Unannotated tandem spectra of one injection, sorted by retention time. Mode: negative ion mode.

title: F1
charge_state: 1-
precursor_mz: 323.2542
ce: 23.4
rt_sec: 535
mz: [109.0617,111.0779,149.0937,151.0329,183.0026,184.0118,197.0246,240.0381,257.9828,264.9792,265.9777,286.9844,304.9814,323.2527]
intensity: [303,362,393,272,486,506,1000,311,306,534,444,346,544,434]

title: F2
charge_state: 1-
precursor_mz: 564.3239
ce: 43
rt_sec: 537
mz: [152.9916,168.0392,224.0646,225.0683,242.0761,279.2289,280.1869,280.2321,281.2447,282.2469]
intensity: [70,64,198,39,41,876,27,296,1000,224]

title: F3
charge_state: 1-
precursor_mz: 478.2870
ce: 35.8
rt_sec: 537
mz: [152.9921,168.0392,224.0652,255.2290,256.2317,281.2436,282.2460]
intensity: [39,53,70,1000,184,102,21]

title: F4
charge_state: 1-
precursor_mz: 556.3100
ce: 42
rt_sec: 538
mz: [152.9924,168.0387,224.0640,279.2274,280.2284,281.2441,282.2474,283.2484]
intensity: [25,34,124,209,51,1000,186,22]

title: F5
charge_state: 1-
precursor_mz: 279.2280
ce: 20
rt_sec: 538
mz: [116.9852,122.1284,157.0086,201.0114,205.1895,228.9865,230.9873,233.1506,238.9870,240.9759,240.9942,258.9955,261.0090,279.2272]
intensity: [36,31,57,80,52,39,78,41,60,38,40,42,44,1000]

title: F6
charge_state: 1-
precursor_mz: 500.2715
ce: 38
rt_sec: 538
mz: [140.0065,152.9921,168.0396,196.0323,224.0665,242.0763,279.2282,303.2243,305.2437,306.2445,376.9784,378.9690,440.9696]
intensity: [34,69,31,90,75,21,1000,63,151,53,21,24,22]

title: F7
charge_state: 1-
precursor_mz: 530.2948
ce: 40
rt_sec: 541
mz: [168.0394,224.0636,255.2286,255.3134,256.2316]
intensity: [39,65,1000,21,168]

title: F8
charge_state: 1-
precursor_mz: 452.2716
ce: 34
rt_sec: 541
mz: [140.0090,141.0121,141.0678,152.9919,196.0335,214.0432,255.2284,256.2326,257.2310,414.9677,452.2781]
intensity: [67,23,21,79,171,44,1000,187,26,27,43]

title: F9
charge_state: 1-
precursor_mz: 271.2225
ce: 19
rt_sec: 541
mz: [109.0972,130.9496,197.1887,222.9816,223.2102,225.2181,226.2213,227.2228,249.2456,253.2127,254.9807,269.2053,271.2197]
intensity: [27,27,32,52,38,1000,220,33,39,25,26,23,428]

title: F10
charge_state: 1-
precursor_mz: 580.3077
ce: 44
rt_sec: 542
mz: [102.9958,152.9919,168.0406,169.0420,190.9894,224.0657,225.0665,261.2523,287.2334,303.2277,305.2432,306.2478,307.2568,445.9707]
intensity: [33,103,51,29,25,165,40,27,28,29,1000,209,29,27]

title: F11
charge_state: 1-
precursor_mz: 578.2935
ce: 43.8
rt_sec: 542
mz: [112.9679,120.9883,152.9928,168.0389,224.0639,225.0673,242.0745,259.2392,268.9924,303.2289,304.2301,305.2434,306.2460,353.9842]
intensity: [24,27,127,173,292,25,108,30,25,351,116,1000,299,30]

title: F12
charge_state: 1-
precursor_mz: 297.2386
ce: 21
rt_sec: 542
mz: [141.0869,155.9898,169.1545,183.0092,184.0166,185.0007,185.0170,199.0313,232.9793,237.2132,251.2334,252.2359,278.9815,297.2387]
intensity: [140,122,127,1000,325,203,132,128,255,168,369,263,162,437]

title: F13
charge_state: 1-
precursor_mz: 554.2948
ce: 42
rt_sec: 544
mz: [152.9923,168.0395,224.0655,242.0754,269.2428,279.2284,280.2308,281.2442,282.2473]
intensity: [39,62,158,30,35,386,110,1000,188]

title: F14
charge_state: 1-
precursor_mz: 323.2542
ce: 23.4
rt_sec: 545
mz: [119.0466,144.9924,149.0935,170.0050,170.9944,183.0083,184.0091,197.0235,198.0340,240.0760,261.2232,269.1849,304.9851,323.2556]
intensity: [52,48,62,44,70,1000,135,295,59,55,38,67,51,60]

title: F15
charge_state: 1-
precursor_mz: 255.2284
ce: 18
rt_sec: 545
mz: [117.9540,171.0037,177.0528,178.9478,184.9912,194.9701,212.2062,236.9942,237.1713,237.2183,255.2292]
intensity: [11,52,66,70,39,48,64,31,22,34,1000]

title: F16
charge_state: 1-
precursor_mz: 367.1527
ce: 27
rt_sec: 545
mz: [112.0750,117.0116,194.0766,194.9751,205.1543,261.0038,304.9847,305.2823,306.2728,306.9708,310.9873,326.9976,330.0029,367.1529]
intensity: [90,87,27,54,38,27,44,33,36,29,36,25,56,1000]

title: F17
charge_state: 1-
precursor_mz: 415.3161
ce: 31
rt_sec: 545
mz: [175.1398,216.9488,228.9812,281.2414,288.9821,318.9877,320.2451,328.9772,336.9930,355.0140,359.0069,378.9792,397.9801,415.3153]
intensity: [31,28,80,37,35,30,27,33,22,40,35,29,29,1000]

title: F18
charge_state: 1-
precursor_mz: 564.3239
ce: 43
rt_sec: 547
mz: [152.9925,168.0399,224.0647,279.2292,280.2315,281.2446,282.2473]
intensity: [31,56,112,252,45,1000,191]

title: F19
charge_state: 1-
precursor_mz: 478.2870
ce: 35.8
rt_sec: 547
mz: [152.9915,168.0399,224.0647,242.0741,255.2292,256.2321,281.2445]
intensity: [28,45,72,20,1000,192,79]

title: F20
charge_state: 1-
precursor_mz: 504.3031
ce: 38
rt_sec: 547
mz: [152.9922,168.0396,224.0650,242.0761,279.2278,280.2318,281.2435,282.2472]
intensity: [47,73,107,27,319,66,1000,174]

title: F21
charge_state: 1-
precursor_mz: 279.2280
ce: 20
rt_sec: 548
mz: [156.9817,166.9893,192.9576,195.1702,206.9691,214.9745,218.9852,238.9834,240.9830,242.1682,261.0122,267.0520,279.2281]
intensity: [10,40,32,48,19,10,21,15,19,16,33,34,1000]

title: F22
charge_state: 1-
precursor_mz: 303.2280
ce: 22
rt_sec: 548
mz: [154.9901,172.9930,190.9894,205.1942,209.0677,216.9853,219.0023,243.0358,254.9800,266.9814,271.2277,275.9759,282.9702,303.2264]
intensity: [185,242,266,229,229,349,371,172,425,249,163,241,200,1000]

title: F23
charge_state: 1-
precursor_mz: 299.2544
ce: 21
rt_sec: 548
mz: [104.9912,116.9944,120.9787,186.0082,198.9978,200.0298,207.0016,229.9888,240.9565,241.0047,253.2514,280.9826,280.9998,282.9763]
intensity: [460,441,450,358,595,565,562,350,409,427,1000,467,588,650]

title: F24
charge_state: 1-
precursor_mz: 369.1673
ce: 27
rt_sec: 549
mz: [146.9866,149.0968,185.0120,195.0824,215.0970,233.7641,246.9930,248.9889,266.9730,278.9835,304.0473,312.9654,351.2911,369.1676]
intensity: [39,41,32,30,30,63,38,26,36,35,25,25,32,1000]

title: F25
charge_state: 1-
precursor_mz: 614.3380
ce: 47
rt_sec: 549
mz: [152.9917,168.0384,224.0463,224.0657,255.2254,285.2505,320.9879,329.2436,330.2439,331.2602,342.9735,364.9767,401.9711,445.9769]
intensity: [703,417,268,745,307,320,214,1000,247,437,273,340,236,212]

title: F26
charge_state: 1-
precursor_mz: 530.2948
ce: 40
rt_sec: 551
mz: [152.9927,168.0396,224.0640,242.0746,255.2291,256.2317]
intensity: [41,35,63,22,1000,171]

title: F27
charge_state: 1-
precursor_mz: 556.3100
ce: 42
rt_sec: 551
mz: [152.9933,168.0393,224.0650,279.2290,281.1999,281.2445,282.2475,283.2572]
intensity: [30,31,84,26,26,1000,185,35]

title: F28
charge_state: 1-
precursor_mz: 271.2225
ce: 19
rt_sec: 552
mz: [141.9893,160.9991,177.0064,181.0230,190.9796,204.9807,225.1871,225.2178,226.1857,226.2224,240.0305,250.9874,269.1844,271.2227]
intensity: [57,42,54,101,41,109,127,1000,61,194,65,44,55,371]

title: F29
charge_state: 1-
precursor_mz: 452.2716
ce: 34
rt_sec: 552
mz: [113.0932,140.0073,152.9925,171.0034,196.0340,214.0396,216.9908,248.1701,255.2286,256.2325,258.9770,279.2324,290.9812,328.9730]
intensity: [49,72,121,35,153,60,35,35,1000,217,32,41,44,31]

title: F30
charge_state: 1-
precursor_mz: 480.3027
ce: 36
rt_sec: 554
mz: [140.0087,152.9920,168.0380,224.0639,255.2292,256.2328,283.2595]
intensity: [24,41,30,58,1000,195,53]

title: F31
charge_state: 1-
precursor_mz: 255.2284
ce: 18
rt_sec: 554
mz: [121.0046,144.9882,152.9949,194.9948,201.8108,203.8249,203.8547,216.9881,227.2054,229.0001,237.1881,238.2073,255.2293]
intensity: [42,18,26,10,7,28,10,16,19,18,41,22,1000]

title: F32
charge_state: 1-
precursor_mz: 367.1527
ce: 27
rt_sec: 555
mz: [131.0077,149.0969,170.9808,229.0009,241.0048,267.2625,282.9729,283.0012,302.9264,304.9676,306.2729,311.1627,328.9802,367.1530]
intensity: [39,78,45,42,35,32,49,38,43,58,67,89,44,1000]

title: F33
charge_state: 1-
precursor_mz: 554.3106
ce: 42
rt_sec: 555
mz: [152.9920,168.0395,224.0652,242.0761,269.2437,279.2277,280.2313,281.2447,282.2475,283.2573]
intensity: [42,52,106,25,64,166,30,1000,157,25]

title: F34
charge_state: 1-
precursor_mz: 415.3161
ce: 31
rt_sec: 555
mz: [130.0842,160.8391,162.8346,172.9944,206.9807,228.9864,244.9803,264.9750,290.9851,328.9927,356.9627,363.2817,376.9808,415.3154]
intensity: [61,147,200,42,46,92,43,44,43,42,63,47,55,1000]

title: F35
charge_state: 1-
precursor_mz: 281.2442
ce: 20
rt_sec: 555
mz: [166.9886,191.0045,195.1695,196.9822,216.9547,216.9864,240.2323,240.9290,240.9883,244.9832,254.9806,260.9879,262.9366,281.2446]
intensity: [52,32,27,27,39,85,29,43,52,31,28,92,26,1000]

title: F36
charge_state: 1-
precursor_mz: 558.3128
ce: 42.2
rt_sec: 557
mz: [122.9805,152.9792,152.9911,168.0396,224.0380,224.0667,225.0704,281.2438,282.2477,283.2592,284.2624,414.9520]
intensity: [28,21,26,56,21,174,20,1000,304,619,150,25]

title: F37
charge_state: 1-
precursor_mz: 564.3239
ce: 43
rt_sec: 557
mz: [152.9917,168.0404,224.0655,279.2283,281.2449,282.2475,283.2590]
intensity: [38,41,109,131,1000,206,30]

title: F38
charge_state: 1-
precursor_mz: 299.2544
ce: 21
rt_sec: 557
mz: [140.9754,152.9849,166.9834,167.0064,192.9728,194.9700,200.9917,237.2143,240.9763,250.9598,253.2500,254.2533,280.9881,299.2524]
intensity: [143,188,385,143,246,165,271,197,211,138,1000,320,144,637]

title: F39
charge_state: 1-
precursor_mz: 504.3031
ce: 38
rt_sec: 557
mz: [152.9934,168.0392,224.0645,242.0741,279.2287,280.2314,281.2443,282.2477,283.2605]
intensity: [48,77,132,23,161,41,1000,209,39]

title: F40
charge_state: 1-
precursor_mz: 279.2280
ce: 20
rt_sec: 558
mz: [113.9903,116.9961,130.9894,138.9643,166.9876,176.9885,194.9798,197.0204,232.9539,232.9807,238.9980,240.9837,253.9930,279.2255]
intensity: [45,99,79,21,59,93,56,39,34,26,22,114,40,1000]

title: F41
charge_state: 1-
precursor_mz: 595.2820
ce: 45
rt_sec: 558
mz: [102.9540,150.9771,152.9648,152.9929,171.0029,241.0071,242.0075,255.2290,279.2288,280.2301,281.2438,282.2494,314.9775,315.0388]
intensity: [228,45,42,963,70,631,61,66,1000,185,452,141,59,100]

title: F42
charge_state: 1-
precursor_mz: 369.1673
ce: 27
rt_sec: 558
mz: [104.0327,150.0942,165.0508,205.1893,220.0900,248.9956,254.9860,264.9534,266.9839,296.9984,328.9795,341.9756,353.0070,369.1687]
intensity: [24,25,32,22,64,22,22,22,27,23,34,33,23,1000]

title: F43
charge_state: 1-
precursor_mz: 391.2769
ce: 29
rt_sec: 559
mz: [130.0843,131.0874,152.9914,167.1026,183.0056,220.9965,233.1882,291.1588,304.9418,329.2758,347.2900,349.3066,354.9749,375.2801]
intensity: [1000,133,171,118,128,121,141,134,127,219,667,128,129,174]

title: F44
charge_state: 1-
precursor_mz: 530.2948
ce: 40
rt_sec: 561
mz: [168.0404,224.0643,255.2292,255.2867,256.2326]
intensity: [33,114,1000,26,151]

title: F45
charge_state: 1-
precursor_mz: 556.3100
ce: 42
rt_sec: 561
mz: [152.9914,168.0400,224.0646,242.0741,280.2312,281.2445,282.2466,283.2587,284.2621]
intensity: [41,39,123,25,23,1000,202,291,63]

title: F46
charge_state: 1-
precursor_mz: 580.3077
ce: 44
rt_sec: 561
mz: [135.1163,152.9919,168.0394,224.0645,242.0770,292.7779,295.2572,303.2289,305.1831,305.2440,306.2469,307.2036,307.2584,308.2617]
intensity: [28,83,109,149,96,27,54,47,30,1000,294,31,559,58]

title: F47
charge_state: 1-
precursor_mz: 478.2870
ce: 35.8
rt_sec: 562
mz: [140.0090,152.9923,168.0401,196.0339,224.0658,255.2292,256.2321,281.2447,283.2600,284.2622]
intensity: [22,40,43,28,79,1000,178,24,225,54]

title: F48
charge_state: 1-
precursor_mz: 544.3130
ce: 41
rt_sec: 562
mz: [152.9920,168.0392,224.0628,242.0730,269.1981,269.2437,270.2478,492.3388]
intensity: [47,95,66,25,36,1000,225,30]

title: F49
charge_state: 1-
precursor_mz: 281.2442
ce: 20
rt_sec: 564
mz: [116.9932,128.9945,131.0276,166.9893,178.9871,183.0613,183.1318,198.9969,215.1711,234.9885,242.9988,262.9933,264.9803,281.2433]
intensity: [32,52,50,90,84,43,30,32,29,23,51,24,36,1000]

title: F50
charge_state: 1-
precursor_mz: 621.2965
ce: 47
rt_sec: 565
mz: [102.9535,152.9927,165.0519,178.9799,197.1153,241.0076,297.0167,303.2304,305.2431,306.2453,315.0446,316.0468,328.9792,349.2717]
intensity: [76,968,46,49,50,811,56,101,1000,193,106,54,79,65]

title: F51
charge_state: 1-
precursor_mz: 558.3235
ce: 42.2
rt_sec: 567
mz: [152.9924,168.0386,224.0650,281.2434,282.2483,283.2603,284.2617,285.2670]
intensity: [47,44,80,93,54,1000,199,22]

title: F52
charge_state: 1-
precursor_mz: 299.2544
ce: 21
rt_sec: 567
mz: [168.0297,225.2182,232.9806,234.9945,251.2303,252.9722,253.2498,254.2527,260.9916,261.9948,280.9677,281.2378,282.9820,299.2539]
intensity: [161,127,76,118,132,74,720,229,141,73,150,132,121,1000]

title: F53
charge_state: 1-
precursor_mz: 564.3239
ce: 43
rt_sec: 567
mz: [152.9922,168.0389,224.0654,242.0759,279.2289,280.2321,281.2446,282.2473,283.2598]
intensity: [34,77,143,21,153,45,1000,188,407]

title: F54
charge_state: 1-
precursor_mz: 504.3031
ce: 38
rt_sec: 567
mz: [152.9925,168.0386,224.0653,242.0753,279.2286,280.2324,281.2440,282.2469,283.2596,309.2745]
intensity: [72,91,177,35,203,61,1000,235,531,50]

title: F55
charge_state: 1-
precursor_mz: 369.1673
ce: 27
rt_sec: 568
mz: [151.0716,164.9924,206.1482,210.9757,220.0493,238.0036,245.0128,290.9862,304.9785,306.9740,311.1589,312.1653,351.2850,369.1679]
intensity: [34,36,38,32,36,31,33,28,54,40,31,53,28,1000]

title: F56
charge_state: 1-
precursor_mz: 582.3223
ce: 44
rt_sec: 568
mz: [152.9926,168.0398,177.8521,211.0211,224.0654,242.0725,266.9804,305.2460,306.2443,307.2590,308.2622,309.2749,310.2759,480.2972]
intensity: [61,102,25,26,221,35,30,208,58,1000,205,227,23,32]

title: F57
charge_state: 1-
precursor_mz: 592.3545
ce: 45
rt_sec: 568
mz: [134.9798,152.9935,168.0422,224.0652,241.0044,242.0704,279.2285,281.2450,307.2591,308.2632,309.2745,310.2790,315.0446,326.9817]
intensity: [71,374,43,104,163,54,561,58,1000,219,308,118,65,50]

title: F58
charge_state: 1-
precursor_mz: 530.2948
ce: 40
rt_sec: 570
mz: [152.9912,168.0403,224.0663,242.0746,255.2291,256.2315]
intensity: [29,30,104,25,1000,162]

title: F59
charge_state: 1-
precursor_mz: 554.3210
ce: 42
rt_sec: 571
mz: [152.9918,168.0394,224.0653,242.0748,269.2438,270.2489,279.2286,280.2310,281.2448,282.2478,283.2601]
intensity: [60,88,234,32,156,44,282,55,943,165,1000]

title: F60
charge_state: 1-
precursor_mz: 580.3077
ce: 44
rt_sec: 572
mz: [112.0261,152.9937,168.0395,224.0651,242.0758,295.2583,298.2188,303.2285,305.2437,306.2451,307.2592,308.2623,309.2737,376.9759]
intensity: [30,63,147,311,57,147,39,75,753,156,1000,249,219,30]

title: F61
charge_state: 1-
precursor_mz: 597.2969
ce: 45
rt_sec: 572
mz: [102.9543,152.9930,171.0039,222.9954,241.0063,281.1927,281.2444,282.2472,283.2556,315.0458,340.9741,352.9741,360.0181,372.9931]
intensity: [191,813,57,60,350,35,1000,235,51,77,63,48,44,36]

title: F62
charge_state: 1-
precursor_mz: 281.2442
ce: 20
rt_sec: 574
mz: [171.0077,184.9983,202.9819,204.9648,212.9882,216.9848,225.2171,234.9938,237.0328,254.9760,263.2362,265.0074,268.0371,281.2444]
intensity: [25,32,37,29,19,98,31,27,21,24,47,20,21,1000]

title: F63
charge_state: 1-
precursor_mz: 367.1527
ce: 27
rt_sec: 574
mz: [130.0838,149.0952,166.9884,194.0814,205.1548,213.1816,254.9813,287.0083,308.9873,311.1508,322.2735,346.9897,351.2836,367.1510]
intensity: [219,84,43,47,167,107,54,47,73,44,42,53,95,1000]

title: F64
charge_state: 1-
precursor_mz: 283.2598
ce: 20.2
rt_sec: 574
mz: [132.9879,136.9971,166.9928,178.9945,222.9940,241.1555,243.1721,246.9723,265.0018,265.2474,265.9890,266.9842,267.0009,283.2592]
intensity: [23,44,34,30,31,23,38,23,24,44,30,33,47,1000]

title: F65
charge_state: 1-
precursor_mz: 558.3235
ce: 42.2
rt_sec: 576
mz: [168.0383,224.0650,242.0746,283.2598,283.3439,284.2639]
intensity: [23,76,20,1000,22,153]

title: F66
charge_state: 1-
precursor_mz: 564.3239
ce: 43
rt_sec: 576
mz: [152.9913,168.0403,224.0650,242.0748,279.2285,281.2443,282.2474,283.2605]
intensity: [33,52,105,22,95,274,46,1000]

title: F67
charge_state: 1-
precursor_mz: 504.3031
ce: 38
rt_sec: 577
mz: [152.9927,168.0398,224.0658,242.0745,279.2287,281.2436,282.2465,283.2601,309.2738]
intensity: [47,72,110,26,88,212,52,1000,30]

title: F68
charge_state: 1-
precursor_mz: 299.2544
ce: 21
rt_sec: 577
mz: [144.0506,155.0054,192.9878,220.9832,240.9908,253.2498,254.2490,255.2535,258.9929,270.9414,272.2005,278.9781,282.9728,299.2523]
intensity: [117,75,71,125,141,1000,217,87,78,97,91,52,56,505]

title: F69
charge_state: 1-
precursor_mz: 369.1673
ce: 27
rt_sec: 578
mz: [100.9572,107.0449,130.9838,216.9896,248.9523,264.9848,280.9764,282.2560,288.9768,299.2529,325.1808,340.9740,352.2446,369.1684]
intensity: [45,25,28,25,32,26,31,25,27,28,35,58,34,1000]

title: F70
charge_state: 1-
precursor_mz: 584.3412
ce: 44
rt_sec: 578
mz: [152.9932,224.0658,303.2296,307.2582,308.2676,309.2755,310.2781,311.2840]
intensity: [76,136,51,87,33,1000,209,35]

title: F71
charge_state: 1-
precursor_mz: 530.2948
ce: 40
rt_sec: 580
mz: [168.0392,224.0651,225.0699,242.0761,255.2287,256.2325,307.2578]
intensity: [37,104,27,48,1000,255,31]

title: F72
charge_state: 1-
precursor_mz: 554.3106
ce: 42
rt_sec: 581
mz: [152.9927,168.0394,224.0655,269.2448,279.2282,280.2327,281.2439,282.2477,283.2604]
intensity: [22,51,111,36,86,24,148,22,1000]

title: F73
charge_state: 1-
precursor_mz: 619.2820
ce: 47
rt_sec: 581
mz: [102.9548,152.9919,167.0070,171.0037,222.9960,241.0083,242.0107,283.2627,303.2260,304.2308,305.2435,306.2496,306.9733,315.0435]
intensity: [62,1000,40,54,72,555,44,39,253,85,560,123,38,146]

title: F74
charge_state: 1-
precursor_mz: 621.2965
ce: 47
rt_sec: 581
mz: [102.9531,113.0182,150.9740,152.9935,153.9933,161.0181,222.9973,241.0065,305.2445,306.2477,307.2581,308.2621,349.2657,476.9653]
intensity: [97,63,74,935,95,71,73,798,1000,256,271,73,79,72]

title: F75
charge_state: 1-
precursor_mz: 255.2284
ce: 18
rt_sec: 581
mz: [108.9890,167.0019,174.9930,178.9870,180.9825,190.9893,192.9863,196.9864,216.9804,229.0057,234.9991,237.2143,238.9886,255.2297]
intensity: [51,53,112,66,82,64,63,39,47,84,40,75,91,1000]

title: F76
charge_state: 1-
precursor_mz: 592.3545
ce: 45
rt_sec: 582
mz: [152.9909,168.0391,224.0652,225.0685,241.0079,242.0720,279.2286,307.2593,308.2614,309.2753,310.2762]
intensity: [70,67,168,30,55,29,81,202,29,1000,210]

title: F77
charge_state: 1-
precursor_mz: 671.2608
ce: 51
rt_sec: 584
mz: [104.9538,120.9841,124.9809,146.8656,233.0016,265.9904,286.9860,329.9769,394.9848,404.9726,458.9761,521.9646,523.0108,590.9724]
intensity: [748,771,664,809,613,625,774,838,1000,599,715,737,625,855]

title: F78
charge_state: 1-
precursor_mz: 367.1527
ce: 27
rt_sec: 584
mz: [130.0845,149.0930,167.0199,205.1548,226.0661,226.9924,244.9778,326.3116,326.9801,329.9766,341.9685,342.9520,351.3229,367.1545]
intensity: [272,91,38,109,39,42,56,55,84,43,37,39,54,1000]

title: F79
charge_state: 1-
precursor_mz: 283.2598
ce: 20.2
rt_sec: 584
mz: [133.0120,140.9912,166.9905,167.0068,187.9983,188.0797,202.9862,228.9868,237.0107,242.9600,245.0054,264.9910,271.0272,283.2607]
intensity: [38,36,83,82,41,73,33,48,82,37,63,51,44,1000]

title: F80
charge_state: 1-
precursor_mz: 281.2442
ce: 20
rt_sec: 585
mz: [108.9883,133.0120,136.9765,172.9985,173.0127,187.1066,198.9921,200.9929,216.9758,222.9917,254.9844,263.0101,265.2484,281.2439]
intensity: [53,36,40,44,44,33,31,46,39,26,32,24,70,1000]

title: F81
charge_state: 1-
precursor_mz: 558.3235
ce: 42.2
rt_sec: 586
mz: [168.0383,224.0666,242.0763,283.2602,283.3476,284.2636,285.2653]
intensity: [42,85,23,1000,25,209,23]

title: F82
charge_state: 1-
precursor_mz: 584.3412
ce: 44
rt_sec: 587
mz: [152.9904,168.0396,224.0656,307.2613,309.2754,310.2795]
intensity: [22,36,170,28,1000,217]

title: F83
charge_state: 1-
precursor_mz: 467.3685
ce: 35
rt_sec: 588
mz: [125.0944,139.1101,160.8372,187.1316,263.2290,281.2412,297.2396,398.9746,405.3691,423.3741,447.3380,449.3555,450.3597,467.3644]
intensity: [304,173,171,205,150,428,291,147,201,438,142,1000,514,631]

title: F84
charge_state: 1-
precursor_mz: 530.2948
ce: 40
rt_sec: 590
mz: [152.9920,168.0394,224.0656,242.0773,255.2288,256.2321,305.2474,309.2719]
intensity: [62,60,119,25,1000,158,20,43]

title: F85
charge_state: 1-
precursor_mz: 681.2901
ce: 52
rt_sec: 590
mz: [122.9804,140.0130,160.8367,179.0085,285.1164,310.9650,355.1484,356.1641,385.1778,414.9958,438.9745,447.1260,459.9602,653.2675]
intensity: [724,516,795,1000,839,724,965,736,626,676,561,736,593,804]

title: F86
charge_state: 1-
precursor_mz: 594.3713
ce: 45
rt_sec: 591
mz: [102.0516,152.9923,160.8385,209.9911,224.0655,241.0093,242.0766,279.2261,281.2439,282.2468,309.2742,310.2787,311.2856,326.9724]
intensity: [34,134,31,29,185,144,37,54,163,46,1000,300,53,28]

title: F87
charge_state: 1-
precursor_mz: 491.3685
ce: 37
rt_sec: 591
mz: [112.9835,113.0916,152.9924,168.0386,269.2437,297.2746,363.2853,375.2909,376.2851,405.2657,429.3695,447.3748,473.3582,475.3731]
intensity: [293,390,300,1000,755,302,276,439,351,273,501,413,351,920]

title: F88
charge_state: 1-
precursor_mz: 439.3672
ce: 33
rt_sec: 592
mz: [141.1244,152.9927,158.8427,160.8398,171.0987,185.1147,186.1195,187.1306,279.2288,280.2324,281.2433,297.2403,383.2878,439.3713]
intensity: [281,100,88,230,158,1000,111,99,349,91,441,135,88,231]

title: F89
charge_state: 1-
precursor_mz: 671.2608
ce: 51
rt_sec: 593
mz: [117.0152,227.0291,285.1024,318.9877,352.9760,385.0344,396.9868,400.9799,417.3823,434.9854,437.0724,511.6877,513.0936]
intensity: [677,481,839,442,857,1000,450,703,117,548,346,188,391]

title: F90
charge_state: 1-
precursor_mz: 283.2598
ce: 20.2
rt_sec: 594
mz: [116.9926,140.9957,154.9860,180.9849,187.0113,187.1066,198.9777,216.9854,226.9875,232.9975,234.9893,239.1230,256.9750,283.2584]
intensity: [52,106,52,86,57,130,48,71,95,75,55,46,61,1000]

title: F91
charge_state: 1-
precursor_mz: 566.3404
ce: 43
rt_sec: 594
mz: [152.9931,168.0397,224.0650,281.2430,283.2608,284.2632]
intensity: [23,44,102,27,1000,186]

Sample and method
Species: Homo sapiens
Mass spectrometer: Agilent 6550 QTOF
Clinical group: unexplained infertility
Method: RPLC negative mode
Material: follicular fluid
This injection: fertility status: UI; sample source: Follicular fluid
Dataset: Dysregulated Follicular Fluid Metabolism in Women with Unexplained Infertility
